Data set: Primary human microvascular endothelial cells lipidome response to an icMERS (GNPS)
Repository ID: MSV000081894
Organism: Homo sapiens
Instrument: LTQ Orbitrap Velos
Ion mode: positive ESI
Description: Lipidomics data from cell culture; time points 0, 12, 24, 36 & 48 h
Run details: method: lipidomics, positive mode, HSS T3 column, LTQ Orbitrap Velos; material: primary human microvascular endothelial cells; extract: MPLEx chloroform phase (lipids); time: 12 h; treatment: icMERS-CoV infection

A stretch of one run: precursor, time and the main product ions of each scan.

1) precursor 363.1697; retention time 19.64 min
m/z 251.0457 intensidad 999
m/z 307.1080 intensidad 980
m/z 363.1704 intensidad 270

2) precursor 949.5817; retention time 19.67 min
m/z 251.0458 intensidad 57
m/z 307.1082 intensidad 244
m/z 363.1705 intensidad 999
m/z 419.2331 intensidad 269
m/z 475.2949 intensidad 28

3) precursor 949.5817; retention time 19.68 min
m/z 251.0549 intensidad 71
m/z 307.1150 intensidad 122
m/z 363.1924 intensidad 542
m/z 419.2083 intensidad 502
m/z 475.2972 intensidad 999

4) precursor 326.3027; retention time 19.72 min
m/z 284.3214 intensidad 38
m/z 290.2913 intensidad 29
m/z 291.2845 intensidad 42
m/z 298.3041 intensidad 999
m/z 298.9769 intensidad 30
m/z 308.2728 intensidad 174
m/z 309.2834 intensidad 152

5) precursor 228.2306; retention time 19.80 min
m/z 109.1001 intensidad 45
m/z 135.1069 intensidad 21
m/z 192.1956 intensidad 58
m/z 193.1860 intensidad 949
m/z 210.1830 intensidad 210
m/z 211.1566 intensidad 999
m/z 213.0689 intensidad 23

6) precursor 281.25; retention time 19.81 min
m/z 123.1086 intensidad 77
m/z 127.0729 intensidad 43
m/z 137.1339 intensidad 97
m/z 151.1402 intensidad 119
m/z 155.1178 intensidad 57
m/z 169.1572 intensidad 90
m/z 179.2191 intensidad 100
m/z 197.2414 intensidad 122
m/z 205.1883 intensidad 59
m/z 206.1113 intensidad 47
m/z 207.2030 intensidad 258
m/z 211.2044 intensidad 80
m/z 225.1886 intensidad 79
m/z 235.2751 intensidad 436
m/z 245.2234 intensidad 198
m/z 246.2170 intensidad 96
m/z 263.2521 intensidad 999
m/z 264.2638 intensidad 220

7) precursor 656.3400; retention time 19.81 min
m/z 133.0850 intensidad 82
m/z 177.1111 intensidad 48
m/z 199.1319 intensidad 999
m/z 215.1264 intensidad 146
m/z 243.1583 intensidad 55
m/z 255.2307 intensidad 146
m/z 269.2459 intensidad 232
m/z 292.1968 intensidad 67
m/z 376.2580 intensidad 138
m/z 377.2607 intensidad 157
m/z 381.0787 intensidad 31
m/z 404.7904 intensidad 32
m/z 464.3667 intensidad 34
m/z 545.2491 intensidad 30
m/z 600.2539 intensidad 45
m/z 611.3252 intensidad 60
m/z 611.4150 intensidad 98
m/z 639.3057 intensidad 39

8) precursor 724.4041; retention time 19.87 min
m/z 361.2674 intensidad 99
m/z 364.2951 intensidad 175
m/z 539.5266 intensidad 120
m/z 591.4777 intensidad 140
m/z 632.4072 intensidad 103
m/z 637.4879 intensidad 226
m/z 638.4755 intensidad 246
m/z 660.5699 intensidad 111
m/z 661.5498 intensidad 439
m/z 665.6716 intensidad 143
m/z 666.5285 intensidad 127
m/z 689.5922 intensidad 294
m/z 693.8004 intensidad 137
m/z 695.0944 intensidad 262
m/z 705.7976 intensidad 107
m/z 706.8564 intensidad 999
m/z 707.7624 intensidad 486
m/z 715.5433 intensidad 479

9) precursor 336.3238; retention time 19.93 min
m/z 95.0849 intensidad 203
m/z 97.1005 intensidad 124
m/z 109.1006 intensidad 213
m/z 111.1162 intensidad 84
m/z 114.0908 intensidad 91
m/z 121.1006 intensidad 99
m/z 123.1163 intensidad 144
m/z 128.1063 intensidad 82
m/z 135.1164 intensidad 118
m/z 137.1318 intensidad 96
m/z 142.1219 intensidad 73
m/z 147.1163 intensidad 74
m/z 149.1319 intensidad 89
m/z 156.1376 intensidad 67
m/z 175.1473 intensidad 68
m/z 301.2877 intensidad 554
m/z 319.2979 intensidad 999
m/z 336.3230 intensidad 961

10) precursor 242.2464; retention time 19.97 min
m/z 113.1529 intensidad 60
m/z 137.1198 intensidad 49
m/z 151.0852 intensidad 28
m/z 169.1698 intensidad 111
m/z 184.2055 intensidad 27
m/z 186.1520 intensidad 41
m/z 187.1866 intensidad 42
m/z 189.1655 intensidad 245
m/z 196.2241 intensidad 133
m/z 197.0984 intensidad 48
m/z 200.2079 intensidad 237
m/z 206.1553 intensidad 97
m/z 207.2441 intensidad 719
m/z 210.1790 intensidad 27
m/z 214.2008 intensidad 44
m/z 215.2090 intensidad 43
m/z 224.1751 intensidad 398
m/z 225.2349 intensidad 999

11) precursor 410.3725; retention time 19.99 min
m/z 123.1235 intensidad 43
m/z 195.2279 intensidad 38
m/z 288.1385 intensidad 38
m/z 289.1888 intensidad 64
m/z 323.2850 intensidad 52
m/z 336.4066 intensidad 42
m/z 350.3766 intensidad 92
m/z 351.2762 intensidad 62
m/z 352.3507 intensidad 430
m/z 354.3030 intensidad 84
m/z 363.7851 intensidad 39
m/z 365.4054 intensidad 138
m/z 369.2463 intensidad 150
m/z 374.3690 intensidad 140
m/z 375.2986 intensidad 49
m/z 391.4473 intensidad 61
m/z 392.3598 intensidad 999
m/z 393.2597 intensidad 403

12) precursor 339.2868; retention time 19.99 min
m/z 95.0848 intensidad 25
m/z 109.1006 intensidad 27
m/z 200.2002 intensidad 21
m/z 284.2941 intensidad 27
m/z 298.3089 intensidad 999
m/z 312.3246 intensidad 190

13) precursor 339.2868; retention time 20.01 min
m/z 109.0308 intensidad 33
m/z 137.1725 intensidad 30
m/z 183.1599 intensidad 58
m/z 210.1349 intensidad 26
m/z 242.2526 intensidad 62
m/z 266.2756 intensidad 44
m/z 280.3135 intensidad 42
m/z 281.3291 intensidad 30
m/z 284.2526 intensidad 118
m/z 285.2473 intensidad 31
m/z 294.2732 intensidad 251
m/z 298.3275 intensidad 869
m/z 304.3059 intensidad 79
m/z 305.3181 intensidad 27
m/z 309.2834 intensidad 34
m/z 312.3644 intensidad 999
m/z 322.2881 intensidad 879
m/z 323.3554 intensidad 187

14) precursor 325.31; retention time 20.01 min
m/z 95.0848 intensidad 581
m/z 97.1005 intensidad 523
m/z 109.1006 intensidad 833
m/z 111.1162 intensidad 409
m/z 121.1007 intensidad 219
m/z 123.0798 intensidad 168
m/z 123.1162 intensidad 999
m/z 125.1319 intensidad 195
m/z 135.0798 intensidad 251
m/z 135.1162 intensidad 245
m/z 137.1320 intensidad 471
m/z 149.1316 intensidad 205
m/z 151.1474 intensidad 472
m/z 163.1474 intensidad 330
m/z 165.1629 intensidad 327
m/z 177.1630 intensidad 191
m/z 191.1785 intensidad 182
m/z 307.2617 intensidad 187

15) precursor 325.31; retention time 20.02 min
m/z 95.0992 intensidad 59
m/z 99.0888 intensidad 55
m/z 109.1359 intensidad 130
m/z 111.1363 intensidad 53
m/z 123.1260 intensidad 205
m/z 151.1304 intensidad 110
m/z 163.1353 intensidad 45
m/z 165.2039 intensidad 168
m/z 179.1812 intensidad 53
m/z 191.2015 intensidad 80
m/z 267.1227 intensidad 56
m/z 269.2372 intensidad 110
m/z 279.2249 intensidad 44
m/z 281.3039 intensidad 44
m/z 289.3167 intensidad 335
m/z 298.3379 intensidad 658
m/z 307.2654 intensidad 999
m/z 308.3307 intensidad 64

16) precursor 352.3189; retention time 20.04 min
m/z 95.0848 intensidad 297
m/z 97.1005 intensidad 53
m/z 109.1005 intensidad 244
m/z 121.1006 intensidad 58
m/z 123.1163 intensidad 207
m/z 135.1163 intensidad 57
m/z 137.1319 intensidad 101
m/z 141.1267 intensidad 62
m/z 142.1583 intensidad 92
m/z 149.1319 intensidad 57
m/z 151.1474 intensidad 56
m/z 161.1318 intensidad 69
m/z 195.1734 intensidad 58
m/z 299.2721 intensidad 60
m/z 307.2982 intensidad 93
m/z 317.2823 intensidad 199
m/z 335.2928 intensidad 999
m/z 352.3213 intensidad 301

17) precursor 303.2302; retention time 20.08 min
m/z 135.0696 intensidad 68
m/z 149.0654 intensidad 158
m/z 163.1878 intensidad 50
m/z 177.1292 intensidad 132
m/z 181.2084 intensidad 42
m/z 191.0691 intensidad 280
m/z 201.1133 intensidad 999
m/z 205.2088 intensidad 56
m/z 215.2281 intensidad 49
m/z 217.2240 intensidad 45
m/z 219.1513 intensidad 163
m/z 229.2829 intensidad 60
m/z 233.1210 intensidad 77
m/z 247.1340 intensidad 103
m/z 257.2843 intensidad 64
m/z 285.1767 intensidad 541
m/z 286.1529 intensidad 54
m/z 294.8376 intensidad 57

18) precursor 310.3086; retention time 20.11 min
m/z 95.1047 intensidad 90
m/z 109.0825 intensidad 153
m/z 123.1311 intensidad 174
m/z 127.1170 intensidad 94
m/z 137.1036 intensidad 137
m/z 151.1499 intensidad 437
m/z 165.1449 intensidad 221
m/z 167.1846 intensidad 62
m/z 169.2118 intensidad 80
m/z 179.1417 intensidad 92
m/z 191.1566 intensidad 198
m/z 205.2148 intensidad 105
m/z 233.2277 intensidad 78
m/z 251.3042 intensidad 78
m/z 267.3177 intensidad 113
m/z 275.2834 intensidad 630
m/z 279.3321 intensidad 125
m/z 293.2340 intensidad 999

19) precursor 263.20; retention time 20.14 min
m/z 95.0848 intensidad 40
m/z 97.1005 intensidad 33
m/z 109.1005 intensidad 38
m/z 123.1163 intensidad 76
m/z 133.0645 intensidad 18
m/z 135.0798 intensidad 136
m/z 147.0797 intensidad 31
m/z 149.0954 intensidad 59
m/z 151.0747 intensidad 102
m/z 161.0955 intensidad 84
m/z 163.1114 intensidad 25
m/z 165.0903 intensidad 85
m/z 175.1110 intensidad 87
m/z 179.1059 intensidad 83
m/z 189.1266 intensidad 56
m/z 245.1890 intensidad 43
m/z 245.2253 intensidad 65
m/z 263.1993 intensidad 999

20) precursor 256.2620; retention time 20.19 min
m/z 71.0184 intensidad 160
m/z 137.1725 intensidad 61
m/z 140.1657 intensidad 46
m/z 157.1870 intensidad 43
m/z 164.1753 intensidad 48
m/z 186.1142 intensidad 98
m/z 194.8186 intensidad 45
m/z 196.1151 intensidad 270
m/z 200.2443 intensidad 376
m/z 203.1512 intensidad 60
m/z 209.1455 intensidad 37
m/z 210.2232 intensidad 113
m/z 212.2339 intensidad 57
m/z 214.1853 intensidad 85
m/z 221.2176 intensidad 126
m/z 238.2239 intensidad 999
m/z 239.2241 intensidad 535

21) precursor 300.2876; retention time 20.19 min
m/z 95.0847 intensidad 85
m/z 97.1004 intensidad 31
m/z 109.1006 intensidad 58
m/z 123.1161 intensidad 41
m/z 140.1427 intensidad 106
m/z 156.1738 intensidad 22
m/z 178.0944 intensidad 18
m/z 239.2370 intensidad 65
m/z 239.9951 intensidad 31
m/z 252.2667 intensidad 41
m/z 254.2830 intensidad 28
m/z 263.7325 intensidad 71
m/z 264.2654 intensidad 22
m/z 272.2940 intensidad 54
m/z 282.2778 intensidad 655
m/z 282.3106 intensidad 29
m/z 283.2619 intensidad 654
m/z 300.2894 intensidad 999

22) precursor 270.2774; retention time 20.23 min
m/z 102.1259 intensidad 24
m/z 140.1535 intensidad 26
m/z 158.1602 intensidad 999
m/z 172.1919 intensidad 28
m/z 200.0618 intensidad 31
m/z 214.2610 intensidad 27
m/z 224.2095 intensidad 36
m/z 228.2297 intensidad 336
m/z 234.2606 intensidad 355
m/z 238.1913 intensidad 93
m/z 242.2672 intensidad 34
m/z 253.3138 intensidad 108

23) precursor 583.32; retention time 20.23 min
m/z 147.1163 intensidad 33
m/z 148.1194 intensidad 21
m/z 239.0450 intensidad 25
m/z 240.0481 intensidad 25
m/z 255.2305 intensidad 31
m/z 313.1191 intensidad 28
m/z 337.0220 intensidad 92
m/z 338.0255 intensidad 123
m/z 339.0272 intensidad 117
m/z 393.0842 intensidad 92
m/z 394.0878 intensidad 245
m/z 395.0897 intensidad 249
m/z 470.1192 intensidad 81
m/z 471.1215 intensidad 190
m/z 526.1812 intensidad 234
m/z 527.1835 intensidad 999

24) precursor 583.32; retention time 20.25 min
m/z 219.1353 intensidad 33
m/z 341.3158 intensidad 50
m/z 525.3574 intensidad 24
m/z 526.2064 intensidad 220
m/z 527.2036 intensidad 999
m/z 528.2338 intensidad 32
m/z 565.3621 intensidad 181
m/z 566.4222 intensidad 31

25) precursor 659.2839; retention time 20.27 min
m/z 283.2710 intensidad 46
m/z 460.3387 intensidad 49
m/z 547.4948 intensidad 62
m/z 624.4387 intensidad 82
m/z 629.5100 intensidad 46
m/z 641.5790 intensidad 383
m/z 642.5292 intensidad 999
m/z 650.9257 intensidad 445

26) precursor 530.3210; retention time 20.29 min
m/z 389.3577 intensidad 999
m/z 471.3022 intensidad 26
m/z 485.3400 intensidad 53
m/z 512.3511 intensidad 213
m/z 513.3304 intensidad 164
m/z 521.8593 intensidad 26

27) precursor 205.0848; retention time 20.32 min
m/z 95.1243 intensidad 30
m/z 123.1259 intensidad 48
m/z 135.1606 intensidad 259
m/z 149.0511 intensidad 999
m/z 177.2029 intensidad 41
m/z 187.2248 intensidad 96

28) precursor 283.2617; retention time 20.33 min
m/z 95.1261 intensidad 75
m/z 97.1289 intensidad 48
m/z 109.1290 intensidad 61
m/z 121.0865 intensidad 35
m/z 123.1035 intensidad 92
m/z 137.1479 intensidad 88
m/z 151.1671 intensidad 60
m/z 157.1235 intensidad 39
m/z 163.1006 intensidad 53
m/z 165.2135 intensidad 55
m/z 169.2085 intensidad 44
m/z 185.2166 intensidad 47
m/z 191.2043 intensidad 47
m/z 199.2173 intensidad 69
m/z 207.2349 intensidad 52
m/z 227.1218 intensidad 80
m/z 247.2875 intensidad 379
m/z 265.2750 intensidad 999

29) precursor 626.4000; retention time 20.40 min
m/z 133.0638 intensidad 20
m/z 135.0798 intensidad 206
m/z 173.0953 intensidad 116
m/z 191.1057 intensidad 39
m/z 235.1311 intensidad 35
m/z 253.1430 intensidad 58
m/z 255.2309 intensidad 82
m/z 285.1471 intensidad 423
m/z 309.2041 intensidad 142
m/z 341.2094 intensidad 999
m/z 417.2056 intensidad 34

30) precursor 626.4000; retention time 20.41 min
m/z 285.1848 intensidad 29
m/z 309.1862 intensidad 22
m/z 341.1610 intensidad 373
m/z 553.3072 intensidad 168
m/z 609.3373 intensidad 999
